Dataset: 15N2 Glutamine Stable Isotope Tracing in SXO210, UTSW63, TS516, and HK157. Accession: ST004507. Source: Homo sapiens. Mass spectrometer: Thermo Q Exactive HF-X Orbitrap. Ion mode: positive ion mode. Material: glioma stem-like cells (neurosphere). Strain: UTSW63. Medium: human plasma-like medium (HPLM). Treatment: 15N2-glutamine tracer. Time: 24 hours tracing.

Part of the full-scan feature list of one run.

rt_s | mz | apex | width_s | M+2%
330 | 76.075 | 7.2e4 | 16 | -
330 | 180.087 | 4.3e4 | 11 | -
330 | 146.081 | 3.6e4 | 9 | -
330 | 164.091 | 2.5e4 | 7 | -
330 | 117.138 | 1.8e4 | 9 | -
331 | 165.086 | 5.2e4 | 7 | -
331 | 109.076 | 4.4e4 | 99 | -
331 | 138.135 | 2.3e4 | 14 | -
331 | 108.044 | 2.3e4 | 14 | -
332 | 146.117 | 6.5e4 | 9 | -
332 | 118.064 | 6.2e4 | 5 | -
332 | 189.969 | 2.3e4 | 4 | -
332 | 87.044 | 2.1e4 | 22 | -
333 | 134.081 | 4.7e4 | 8 | -
333 | 204.993 | 3.2e4 | 9 | -
333 | 242.877 | 2.2e4 | 14 | -
333 | 128.082 | 1.9e4 | 19 | -
334 | 157.133 | 1.7e5 | 15 | -
334 | 183.149 | 3.2e4 | 8 | -
334 | 131.049 | 3.0e4 | 7 | -
334 | 236.072 | 2.8e4 | 20 | -
335 | 210.049 | 2.4e5 | 8 | -
335 | 226.023 | 1.1e5 | 9 | -
335 | 118.065 | 1.0e5 | 6 | -
335 | 134.027 | 9.1e4 | 8 | -
335 | 213.122 | 6.5e4 | 47 | -
335 | 150.026 | 3.5e4 | 9 | -
335 | 130.122 | 3.2e4 | 11 | -
335 | 373.097 | 3.1e4 | 53 | -
335 | 179.906 | 3.0e4 | 32 | -
335 | 90.074 | 2.8e4 | 19 | -
335 | 266.016 | 2.0e4 | 7 | -
335 | 129.138 | 2.0e4 | 11 | -
337 | 106.086 | 8.9e4 | 9 | -
337 | 170.123 | 3.6e4 | 13 | -
337 | 94.065 | 3.2e4 | 22 | -
337 | 149.059 | 3.2e4 | 25 | -
338 | 84.044 | 8.9e4 | 126 | -
338 | 107.049 | 5.0e4 | 9 | -
338 | 241.997 | 3.4e4 | 11 | -
338 | 88.110 | 1.9e4 | 6 | -
338 | 213.094 | 1.9e4 | 7 | -
338 | 142.159 | 1.8e4 | 8 | -
339 | 185.147 | 4.2e4 | 15 | -
339 | 332.893 | 2.6e4 | 37 | -
339 | 167.054 | 2.1e4 | 8 | -
340 | 172.152 | 6.9e4 | 13 | -
340 | 123.079 | 4.3e4 | 13 | -
340 | 356.855 | 4.1e4 | 28 | -
340 | 191.117 | 3.0e4 | 8 | -
340 | 311.133 | 2.5e4 | 18 | -
340 | 367.816 | 2.3e4 | 18 | -
341 | 125.107 | 1.2e5 | 28 | -
341 | 306.857 | 5.2e4 | 23 | -
341 | 456.123 | 4.3e4 | 8 | -
341 | 72.044 | 3.9e4 | 28 | -
341 | 94.546 | 1.8e4 | 8 | -
342 | 184.919 | 1.7e5 | 29 | -
342 | 262.110 | 4.1e4 | 21 | -
342 | 285.870 | 3.9e4 | 16 | -
342 | 145.049 | 3.9e4 | 8 | -
344 | 176.065 | 1.7e5 | 6 | -
344 | 137.045 | 1.6e5 | 8 | -
344 | 307.043 | 1.3e5 | 6 | -
344 | 170.131 | 9.7e4 | 25 | -
344 | 168.945 | 7.6e4 | 41 | -
344 | 291.068 | 7.1e4 | 10 | -
344 | 192.039 | 6.1e4 | 6 | -
344 | 213.159 | 5.8e4 | 10 | -
344 | 382.043 | 5.7e4 | 74 | -
344 | 167.078 | 5.1e4 | 53 | -
344 | 144.101 | 3.9e4 | 10 | -
344 | 300.859 | 3.9e4 | 12 | -
344 | 184.096 | 3.2e4 | 8 | -
344 | 332.053 | 2.9e4 | 7 | -
344 | 77.627 | 2.2e4 | 13 | -
344 | 82.537 | 2.1e4 | 11 | -
344 | 77.571 | 2.1e4 | 18 | -
344 | 73.077 | 1.9e4 | 12 | -
345 | 224.797 | 1.2e5 | 13 | -
345 | 133.098 | 1.2e5 | 8 | -
345 | 226.104 | 8.2e4 | 9 | -
345 | 204.178 | 8.1e4 | 10 | -
345 | 187.126 | 7.0e4 | 8 | -
345 | 237.115 | 6.2e4 | 10 | -
345 | 372.829 | 4.3e4 | 28 | -
345 | 391.282 | 3.8e4 | 8 | -
345 | 177.134 | 3.3e4 | 6 | -
346 | 224.799 | 1.3e5 | 14 | -
346 | 202.107 | 9.0e4 | 7 | -
346 | 192.110 | 8.5e4 | 15 | -
346 | 119.083 | 7.0e4 | 6 | -
346 | 85.039 | 3.5e4 | 13 | -
346 | 236.072 | 3.0e4 | 34 | -
346 | 208.917 | 2.8e4 | 23 | -
346 | 159.112 | 2.4e4 | 19 | -
346 | 190.071 | 2.2e4 | 27 | -
347 | 264.081 | 1.9e5 | 7 | -
347 | 280.054 | 9.3e4 | 7 | -
347 | 175.045 | 4.9e4 | 15 | -
347 | 245.094 | 3.6e4 | 7 | -
347 | 138.938 | 2.8e4 | 34 | -
348 | 115.123 | 2.6e5 | 14 | -
348 | 200.893 | 1.1e5 | 40 | -
348 | 80.954 | 4.8e4 | 22 | -
348 | 216.867 | 3.2e4 | 19 | -
349 | 143.117 | 2.0e5 | 21 | -
349 | 176.875 | 1.6e5 | 73 | -
349 | 170.133 | 1.0e5 | 22 | -
349 | 170.133 | 9.0e4 | 19 | -
349 | 170.087 | 7.4e4 | 16 | -
349 | 170.136 | 3.9e4 | 7 | -
349 | 328.160 | 1.9e4 | 5 | -
349 | 207.158 | 1.9e4 | 19 | -
349 | 127.050 | 1.9e4 | 7 | -
351 | 290.883 | 6.7e4 | 12 | -
351 | 351.842 | 4.4e4 | 30 | -
351 | 95.044 | 2.8e4 | 18 | -
351 | 338.883 | 2.7e4 | 11 | -
351 | 352.967 | 2.1e4 | 11 | -
352 | 266.864 | 1.2e5 | 40 | -
352 | 250.891 | 1.2e5 | 35 | -
352 | 105.042 | 8.0e4 | 23 | -
352 | 282.838 | 4.8e4 | 18 | -
352 | 276.879 | 2.5e4 | 12 | -
352 | 228.006 | 2.0e4 | 22 | -
353 | 322.908 | 1.9e4 | 8 | -
354 | 170.170 | 5.8e4 | 27 | -
354 | 169.133 | 5.7e4 | 8 | -
354 | 322.831 | 4.2e4 | 12 | -
354 | 266.922 | 3.7e4 | 11 | -
354 | 211.996 | 3.2e4 | 6 | -
354 | 388.802 | 2.8e4 | 11 | -
354 | 304.898 | 2.5e4 | 14 | -
354 | 302.973 | 2.5e4 | 12 | -
354 | 226.987 | 2.0e4 | 9 | -
355 | 164.091 | 6.5e4 | 8 | -
355 | 252.170 | 5.7e4 | 33 | -
355 | 178.873 | 4.4e4 | 20 | -
355 | 282.896 | 3.7e4 | 7 | -
355 | 218.942 | 3.3e4 | 44 | -
355 | 187.057 | 3.2e4 | 6 | -
355 | 206.066 | 2.6e4 | 57 | -
355 | 144.960 | 2.3e4 | 18 | -
355 | 230.915 | 2.1e4 | 16 | -
355 | 179.994 | 1.9e4 | 9 | -
355 | 84.911 | 1.8e4 | 9 | -
356 | 234.917 | 5.7e4 | 29 | -
356 | 110.060 | 2.5e4 | 20 | -
356 | 179.035 | 2.3e4 | 25 | -
356 | 157.169 | 2.3e4 | 11 | -
356 | 194.997 | 2.0e4 | 20 | -
356 | 263.978 | 1.9e4 | 19 | -
358 | 248.148 | 1.5e5 | 8 | -
358 | 170.134 | 3.0e4 | 13 | -
358 | 165.053 | 3.0e4 | 11 | -
358 | 178.122 | 2.7e4 | 14 | -
358 | 90.074 | 2.4e4 | 20 | -
358 | 367.874 | 1.9e4 | 9 | -
359 | 133.098 | 7.1e4 | 8 | -
359 | 87.093 | 3.9e4 | 6 | -
359 | 367.816 | 2.7e4 | 36 | -
359 | 316.066 | 2.4e4 | 19 | -
359 | 74.085 | 2.2e4 | 13 | -
359 | 170.117 | 1.9e4 | 9 | -
360 | 118.065 | 2.5e4 | 11 | -
360 | 311.907 | 2.4e4 | 21 | -
360 | 403.178 | 2.2e4 | 30 | -
360 | 229.904 | 2.1e4 | 18 | -
361 | 189.969 | 4.5e4 | 16 | -
361 | 404.031 | 2.5e4 | 7 | -
361 | 178.035 | 2.2e4 | 28 | -
362 | 319.053 | 5.1e4 | 9 | -
362 | 205.943 | 5.1e4 | 11 | -
362 | 232.936 | 4.1e4 | 8 | -
362 | 314.881 | 3.4e4 | 7 | -
362 | 141.912 | 3.3e4 | 8 | -
362 | 420.004 | 2.8e4 | 6 | -
362 | 225.029 | 2.8e4 | 7 | -
362 | 311.133 | 2.5e4 | 14 | -
362 | 265.951 | 1.9e4 | 8 | -
364 | 208.918 | 1.3e5 | 7 | -
364 | 293.894 | 9.1e4 | 7 | -
364 | 309.869 | 5.9e4 | 8 | -
364 | 378.872 | 5.1e4 | 5 | -
364 | 349.861 | 4.1e4 | 6 | -
364 | 333.887 | 3.5e4 | 6 | -
364 | 277.921 | 3.4e4 | 5 | -
364 | 431.806 | 2.9e4 | 8 | -
364 | 325.842 | 2.7e4 | 6 | -
364 | 161.164 | 2.6e4 | 20 | -
364 | 105.995 | 2.5e4 | 47 | -
364 | 371.915 | 2.2e4 | 16 | -
364 | 186.036 | 2.1e4 | 7 | -
365 | 248.910 | 7.5e4 | 8 | -
365 | 192.944 | 7.1e4 | 8 | -
365 | 224.891 | 6.2e4 | 8 | -
365 | 184.002 | 5.7e4 | 11 | -
365 | 394.846 | 4.3e4 | 5 | -
365 | 209.051 | 4.1e4 | 9 | -
365 | 335.027 | 3.7e4 | 9 | -
365 | 370.847 | 3.6e4 | 11 | -
365 | 345.882 | 3.0e4 | 11 | -
365 | 330.855 | 3.0e4 | 9 | -
365 | 229.962 | 2.8e4 | 43 | -
365 | 240.866 | 2.8e4 | 6 | -
365 | 125.938 | 2.6e4 | 12 | -
365 | 107.085 | 2.5e4 | 43 | -
365 | 265.955 | 2.5e4 | 18 | -
365 | 94.065 | 2.3e4 | 16 | -
365 | 137.045 | 2.3e4 | 13 | -
365 | 290.920 | 2.3e4 | 8 | -
366 | 101.107 | 7.6e4 | 27 | -
366 | 168.025 | 6.6e4 | 11 | -
366 | 163.933 | 5.9e4 | 12 | -
366 | 264.884 | 3.5e4 | 8 | -
366 | 354.874 | 3.2e4 | 11 | -
366 | 179.907 | 3.2e4 | 21 | -
366 | 122.964 | 2.0e4 | 9 | -
367 | 104.107 | 1.4e5 | 32 | -
367 | 245.936 | 5.3e4 | 8 | -
367 | 269.896 | 5.3e4 | 18 | -
367 | 347.954 | 2.7e4 | 15 | -
367 | 179.063 | 2.3e4 | 18 | -
367 | 375.860 | 2.2e4 | 23 | -
368 | 335.868 | 4.9e4 | 14 | -
368 | 120.102 | 3.6e4 | 11 | -
368 | 150.026 | 3.4e4 | 35 | -
368 | 224.037 | 2.8e4 | 13 | -
368 | 212.032 | 2.2e4 | 30 | -
368 | 115.086 | 2.1e4 | 18 | -
368 | 351.899 | 1.8e4 | 8 | -
369 | 118.065 | 5.1e4 | 13 | -
369 | 159.091 | 2.8e4 | 11 | -
369 | 224.062 | 2.1e4 | 7 | -
371 | 265.034 | 8.6e4 | 11 | -
371 | 146.060 | 5.4e4 | 13 | -
371 | 281.008 | 2.5e4 | 7 | -
371 | 73.077 | 2.2e4 | 21 | -
372 | 249.060 | 1.5e5 | 9 | -
372 | 144.080 | 3.9e4 | 11 | -
372 | 165.090 | 3.2e4 | 30 | -
372 | 391.282 | 2.4e4 | 33 | -
372 | 132.080 | 2.4e4 | 13 | -
373 | 236.037 | 4.3e4 | 11 | -
373 | 223.080 | 3.2e4 | 12 | -
373 | 150.976 | 2.7e4 | 6 | -
373 | 338.883 | 2.3e4 | 26 | -
373 | 156.984 | 2.1e4 | 5 | -
373 | 347.037 | 1.8e4 | 8 | -
374 | 114.055 | 1.4e5 | 8 | -
374 | 133.031 | 1.1e5 | 7 | -
374 | 277.013 | 6.0e4 | 7 | -
374 | 216.992 | 5.2e4 | 7 | -
374 | 195.011 | 5.0e4 | 6 | -
374 | 359.016 | 3.2e4 | 7 | -
374 | 232.967 | 2.8e4 | 5 | -
374 | 165.056 | 1.9e4 | 12 | -
374 | 172.958 | 1.8e4 | 5 | -
375 | 135.002 | 1.3e5 | 7 | -
375 | 292.987 | 4.1e4 | 6 | -
375 | 374.991 | 2.8e4 | 6 | -
375 | 364.841 | 2.3e4 | 20 | -
376 | 194.022 | 3.8e4 | 7 | -
376 | 165.011 | 2.7e4 | 30 | -
376 | 240.065 | 2.6e4 | 25 | -
376 | 202.891 | 2.0e4 | 12 | -
376 | 156.980 | 1.8e4 | 40 | -
378 | 200.893 | 1.1e5 | 54 | -
378 | 302.968 | 4.8e4 | 12 | -
378 | 302.915 | 4.0e4 | 11 | -
378 | 272.125 | 3.4e4 | 7 | -
378 | 216.867 | 2.7e4 | 20 | -
378 | 286.942 | 2.6e4 | 18 | -
378 | 166.048 | 2.3e4 | 23 | -
378 | 263.060 | 2.3e4 | 22 | -
378 | 144.923 | 1.9e4 | 12 | -
379 | 162.899 | 1.4e5 | 42 | -
379 | 384.915 | 3.7e4 | 37 | -
379 | 342.907 | 2.1e4 | 25 | -
379 | 359.027 | 2.0e4 | 19 | -
380 | 129.102 | 2.4e5 | 27 | -
380 | 184.919 | 1.5e5 | 58 | -
380 | 156.113 | 8.3e4 | 64 | -
380 | 372.828 | 5.3e4 | 27 | -
380 | 165.054 | 4.6e4 | 26 | -
380 | 117.065 | 3.5e4 | 36 | -
380 | 144.895 | 2.3e4 | 27 | -
380 | 198.988 | 2.1e4 | 18 | -
380 | 114.892 | 2.0e4 | 22 | -
381 | 100.112 | 2.7e5 | 14 | -
381 | 250.891 | 1.4e5 | 35 | -
381 | 146.925 | 1.2e5 | 51 | -
381 | 282.838 | 4.9e4 | 36 | -
381 | 260.905 | 4.9e4 | 28 | -
381 | 352.967 | 4.8e4 | 14 | -
381 | 356.854 | 4.3e4 | 18 | -
381 | 185.164 | 3.9e4 | 15 | -
381 | 126.022 | 3.3e4 | 25 | -
381 | 200.042 | 2.4e4 | 36 | -
381 | 204.044 | 2.3e4 | 27 | -
381 | 467.100 | 1.9e4 | 11 | -
382 | 266.864 | 1.3e5 | 35 | -
382 | 316.079 | 6.2e4 | 16 | -
382 | 165.055 | 4.1e4 | 22 | -
382 | 282.896 | 3.5e4 | 33 | -
382 | 302.973 | 3.5e4 | 25 | -
382 | 346.977 | 3.4e4 | 8 | -
382 | 316.066 | 3.3e4 | 12 | -
382 | 165.000 | 2.5e4 | 23 | -
382 | 208.074 | 2.4e4 | 12 | -
382 | 391.834 | 2.1e4 | 13 | -
382 | 230.915 | 2.1e4 | 16 | -
382 | 265.955 | 1.9e4 | 14 | -
382 | 330.007 | 1.8e4 | 13 | -
383 | 278.950 | 6.4e4 | 16 | -
383 | 224.087 | 5.1e4 | 25 | -
383 | 175.044 | 5.0e4 | 9 | -
383 | 332.893 | 4.0e4 | 47 | -
383 | 309.125 | 3.7e4 | 7 | -
385 | 353.115 | 1.4e5 | 11 | -
385 | 105.042 | 8.8e4 | 54 | -
385 | 234.917 | 6.9e4 | 23 | -
385 | 388.802 | 3.9e4 | 18 | -
385 | 318.946 | 3.4e4 | 16 | -
385 | 118.115 | 3.0e4 | 13 | -
385 | 411.008 | 2.7e4 | 7 | -
385 | 268.863 | 2.5e4 | 18 | -
385 | 92.057 | 2.2e4 | 27 | -
386 | 266.922 | 5.4e4 | 25 | -
386 | 274.909 | 4.4e4 | 16 | -
386 | 165.046 | 3.4e4 | 8 | -
386 | 250.948 | 3.2e4 | 20 | -
386 | 322.909 | 2.7e4 | 19 | -
386 | 375.097 | 2.7e4 | 11 | -
386 | 111.039 | 2.6e4 | 28 | -
386 | 84.911 | 2.5e4 | 11 | -
386 | 141.005 | 2.4e4 | 44 | -
386 | 144.960 | 2.3e4 | 15 | -
386 | 222.087 | 2.1e4 | 22 | -
386 | 398.069 | 1.8e4 | 22 | -
386 | 207.028 | 1.8e4 | 15 | -
387 | 202.968 | 7.7e4 | 33 | -
387 | 73.076 | 6.8e4 | 59 | -
387 | 177.987 | 3.3e4 | 6 | -
387 | 340.881 | 2.7e4 | 21 | -
387 | 428.795 | 2.4e4 | 14 | -
387 | 450.943 | 2.4e4 | 9 | -
387 | 412.820 | 1.9e4 | 14 | -
388 | 167.054 | 4.3e4 | 19 | -
388 | 165.090 | 4.0e4 | 41 | -
388 | 80.954 | 3.8e4 | 37 | -
388 | 294.928 | 2.7e4 | 16 | -
388 | 144.032 | 2.1e4 | 25 | -
388 | 345.981 | 1.9e4 | 13 | -
388 | 331.004 | 1.8e4 | 15 | -
389 | 168.945 | 9.4e4 | 29 | -
389 | 162.013 | 7.4e4 | 7 | -
389 | 184.064 | 4.0e4 | 6 | -
389 | 95.044 | 2.7e4 | 9 | -
389 | 190.071 | 2.6e4 | 21 | -
389 | 197.026 | 2.6e4 | 16 | -
390 | 146.165 | 3.1e4 | 32 | -
390 | 203.069 | 2.7e4 | 12 | -
390 | 143.035 | 2.1e4 | 29 | -
392 | 120.966 | 1.8e5 | 51 | -
392 | 170.096 | 5.6e4 | 7 | -
392 | 164.066 | 4.9e4 | 46 | -
392 | 242.961 | 3.8e4 | 43 | -
392 | 163.053 | 3.8e4 | 12 | -
392 | 252.047 | 2.0e4 | 11 | -
393 | 136.940 | 1.5e5 | 61 | -
393 | 224.797 | 8.9e4 | 7 | -
393 | 216.000 | 7.7e4 | 7 | -
393 | 302.045 | 7.5e4 | 7 | -
393 | 200.026 | 6.8e4 | 7 | -
393 | 198.060 | 6.7e4 | 6 | -
393 | 162.049 | 6.5e4 | 9 | -
393 | 239.087 | 5.4e4 | 8 | -
393 | 138.027 | 5.1e4 | 12 | -
393 | 372.099 | 4.7e4 | 7 | -
393 | 224.127 | 4.1e4 | 8 | -
393 | 255.064 | 4.0e4 | 7 | -
393 | 178.023 | 3.9e4 | 7 | -
393 | 165.012 | 3.6e4 | 25 | -
393 | 164.128 | 2.9e4 | 9 | -
393 | 270.147 | 2.7e4 | 13 | -
393 | 119.083 | 2.7e4 | 8 | -
393 | 140.068 | 2.5e4 | 30 | -
393 | 207.078 | 2.4e4 | 13 | -
393 | 77.571 | 2.3e4 | 13 | -
393 | 153.090 | 2.0e4 | 13 | -
394 | 71.062 | 1.9e5 | 7 | -
394 | 176.008 | 1.4e5 | 7 | -
394 | 70.065 | 1.2e5 | 7 | -
394 | 448.116 | 7.1e4 | 6 | -
394 | 220.042 | 6.5e4 | 8 | -
394 | 214.038 | 6.0e4 | 7 | -
394 | 71.063 | 5.8e4 | 6 | -
394 | 131.129 | 5.8e4 | 7 | -
